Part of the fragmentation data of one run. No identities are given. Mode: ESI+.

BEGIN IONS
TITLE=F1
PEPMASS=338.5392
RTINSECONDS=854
321.264 100
303.310 96
322.336 23
304.315 15
163.182 9
240.270 9
177.156 8
135.148 7
149.094 7
191.134 7
226.158 6
233.208 6
254.171 6
268.299 5
END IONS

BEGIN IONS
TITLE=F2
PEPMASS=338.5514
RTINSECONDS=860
321.285 100
303.305 80
304.308 22
322.225 20
149.153 12
163.195 10
135.145 10
191.165 9
177.209 8
268.213 7
240.271 7
247.220 7
254.233 6
107.133 4
END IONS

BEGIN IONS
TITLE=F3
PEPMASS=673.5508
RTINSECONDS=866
363.047 100
333.234 92
301.176 22
364.071 17
334.219 12
365.040 6
362.067 6
302.190 5
294.985 4
331.070 3
335.116 3
419.297 2
END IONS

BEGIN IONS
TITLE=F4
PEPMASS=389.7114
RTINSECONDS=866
263.107 100
264.095 54
265.151 46
237.134 36
277.136 21
249.115 16
291.120 13
305.190 12
245.082 11
225.102 10
370.274 8
238.147 8
266.124 8
149.055 8
END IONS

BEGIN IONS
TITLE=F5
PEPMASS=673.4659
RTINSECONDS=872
333.220 100
626.326 94
363.020 94
331.257 31
362.067 24
627.330 23
365.054 22
364.053 21
301.196 18
334.255 16
654.231 13
625.336 12
343.093 9
671.443 7
END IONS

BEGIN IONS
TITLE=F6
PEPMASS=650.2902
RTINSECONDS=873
340.084 100
618.259 49
341.081 43
648.321 29
617.294 20
619.271 19
616.323 14
325.009 9
342.037 9
309.241 9
312.114 8
645.499 6
534.181 5
631.271 4
END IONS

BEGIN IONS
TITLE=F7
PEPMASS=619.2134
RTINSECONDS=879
341.057 100
340.111 72
342.058 18
601.197 13
551.217 11
343.071 10
313.069 8
326.099 7
600.263 7
272.023 6
602.235 6
494.151 6
552.219 5
273.026 4
END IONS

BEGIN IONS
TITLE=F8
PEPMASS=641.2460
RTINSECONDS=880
363.036 100
327.057 75
386.058 57
622.351 42
362.081 25
623.328 20
341.073 15
285.014 14
624.286 14
639.314 13
364.087 13
387.045 11
625.346 8
328.025 8
END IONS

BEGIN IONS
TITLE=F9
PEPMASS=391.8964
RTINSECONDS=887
267.133 100
265.124 71
266.167 49
249.175 25
225.126 23
268.142 23
375.290 19
213.062 18
321.200 18
237.107 17
251.170 16
307.198 15
227.181 15
173.119 13
END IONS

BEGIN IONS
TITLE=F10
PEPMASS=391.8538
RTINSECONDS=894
265.131 100
267.140 69
266.147 63
173.120 33
321.151 31
307.136 29
225.229 16
213.125 15
199.122 15
322.196 14
171.078 13
211.076 12
251.137 11
239.122 11
END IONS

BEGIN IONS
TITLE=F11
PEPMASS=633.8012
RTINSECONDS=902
341.068 100
342.066 19
326.021 11
313.088 9
601.201 9
357.056 7
343.096 7
565.193 5
482.177 5
257.008 4
508.174 4
617.296 4
616.238 4
356.042 3
END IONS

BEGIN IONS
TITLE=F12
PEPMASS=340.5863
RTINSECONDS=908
102.133 100
256.309 62
242.257 51
200.154 48
270.300 41
228.153 33
284.179 32
172.091 26
130.083 23
214.087 22
271.258 21
186.215 20
121.141 20
243.182 19
END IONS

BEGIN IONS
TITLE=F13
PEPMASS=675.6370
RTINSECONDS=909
419.132 100
389.134 94
541.292 65
573.329 50
335.264 40
657.367 33
420.134 28
673.420 27
658.296 26
542.303 24
333.275 18
363.062 17
391.071 15
390.122 15
END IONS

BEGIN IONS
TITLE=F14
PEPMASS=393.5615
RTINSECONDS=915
268.147 100
269.159 39
267.209 20
335.229 12
199.125 9
251.164 8
211.157 7
375.317 6
309.198 6
270.185 5
291.194 5
213.158 4
227.182 3
283.227 3
END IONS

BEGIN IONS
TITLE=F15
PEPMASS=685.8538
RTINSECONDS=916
678.435 100
347.314 77
677.335 65
679.375 38
676.333 28
680.403 20
346.251 19
552.210 18
683.612 17
677.661 15
587.304 14
616.027 12
677.490 10
669.210 9
END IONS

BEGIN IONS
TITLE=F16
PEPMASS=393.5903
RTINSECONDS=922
268.149 100
269.143 45
267.165 20
335.238 15
199.118 12
211.090 9
283.248 6
309.271 6
375.283 6
201.154 5
251.160 5
291.175 5
265.224 5
241.172 4
END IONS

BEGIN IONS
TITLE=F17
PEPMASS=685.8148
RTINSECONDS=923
552.178 100
347.315 51
667.647 50
253.084 34
313.070 17
670.303 9
666.239 8
363.083 5
END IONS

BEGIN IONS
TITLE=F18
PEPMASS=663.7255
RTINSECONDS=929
607.356 100
551.288 62
608.285 42
552.264 23
495.264 13
609.297 7
496.241 4
553.314 4
END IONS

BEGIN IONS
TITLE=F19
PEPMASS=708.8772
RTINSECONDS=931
663.403 100
664.349 48
607.344 25
608.319 10
665.369 7
609.389 2
END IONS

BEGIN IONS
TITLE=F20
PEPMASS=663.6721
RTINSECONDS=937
607.305 100
551.287 77
608.263 38
552.296 26
495.242 13
496.299 7
609.292 6
553.263 4
END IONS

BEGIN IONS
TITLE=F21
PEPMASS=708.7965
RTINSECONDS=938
663.414 100
664.319 41
607.330 23
608.344 9
665.307 4
END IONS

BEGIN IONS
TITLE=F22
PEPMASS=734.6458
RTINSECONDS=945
340.069 100
375.294 76
666.295 48
272.024 45
341.056 44
664.256 36
714.307 29
343.086 29
244.024 25
665.265 23
342.066 22
715.315 21
667.311 18
312.120 15
END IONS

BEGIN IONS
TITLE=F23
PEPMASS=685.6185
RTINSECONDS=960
683.334 100
640.285 36
616.306 32
641.356 27
545.293 26
617.287 24
547.390 19
603.525 18
667.243 16
519.964 14
544.326 14
652.245 12
615.236 12
678.022 12
END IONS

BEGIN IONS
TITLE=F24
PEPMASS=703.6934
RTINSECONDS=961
569.331 100
419.167 78
389.137 76
570.339 35
685.399 34
686.423 19
701.468 16
420.120 13
697.087 13
390.161 12
285.054 11
673.328 9
699.574 8
698.416 7
END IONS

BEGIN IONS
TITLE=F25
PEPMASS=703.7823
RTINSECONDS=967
569.318 100
389.130 62
419.187 59
570.312 41
701.546 32
390.136 28
686.273 20
420.102 19
685.294 18
503.220 14
391.251 13
551.427 12
671.459 11
638.617 11
END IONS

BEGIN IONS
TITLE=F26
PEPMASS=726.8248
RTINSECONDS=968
529.297 100
413.313 80
547.305 79
681.341 48
530.344 46
682.315 29
548.349 27
414.323 10
680.841 9
549.289 8
561.319 6
411.221 6
387.296 6
546.338 5
END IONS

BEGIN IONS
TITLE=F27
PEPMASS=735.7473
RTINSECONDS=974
273.000 100
377.306 73
272.032 57
375.322 46
245.023 43
275.037 42
343.066 33
340.057 27
244.055 20
378.284 19
274.017 17
666.295 15
376.276 15
393.256 12
END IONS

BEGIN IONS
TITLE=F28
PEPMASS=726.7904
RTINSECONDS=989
681.392 100
682.339 42
561.293 10
683.350 7
547.335 5
663.316 4
664.340 3
413.329 3
END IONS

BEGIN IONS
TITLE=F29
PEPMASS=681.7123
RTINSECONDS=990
663.416 100
679.549 94
616.403 85
561.315 81
662.453 67
543.312 59
612.109 41
620.418 33
661.351 33
652.105 32
597.272 32
258.988 31
514.188 29
615.265 28
END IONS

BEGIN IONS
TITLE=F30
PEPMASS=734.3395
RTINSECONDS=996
340.080 100
375.290 62
664.269 30
272.023 29
341.078 16
665.232 15
325.073 15
244.019 13
312.081 10
342.081 9
376.277 9
273.028 7
394.286 6
393.250 6
END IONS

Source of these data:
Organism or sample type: Fungi
MS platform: amaZon X
Preparation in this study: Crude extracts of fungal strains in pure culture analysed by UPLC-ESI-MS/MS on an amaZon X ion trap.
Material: crude extract of pure fungal culture
Method: UPLC-ESI-MS/MS, amaZon X
Setting: root endosphere isolate
Project: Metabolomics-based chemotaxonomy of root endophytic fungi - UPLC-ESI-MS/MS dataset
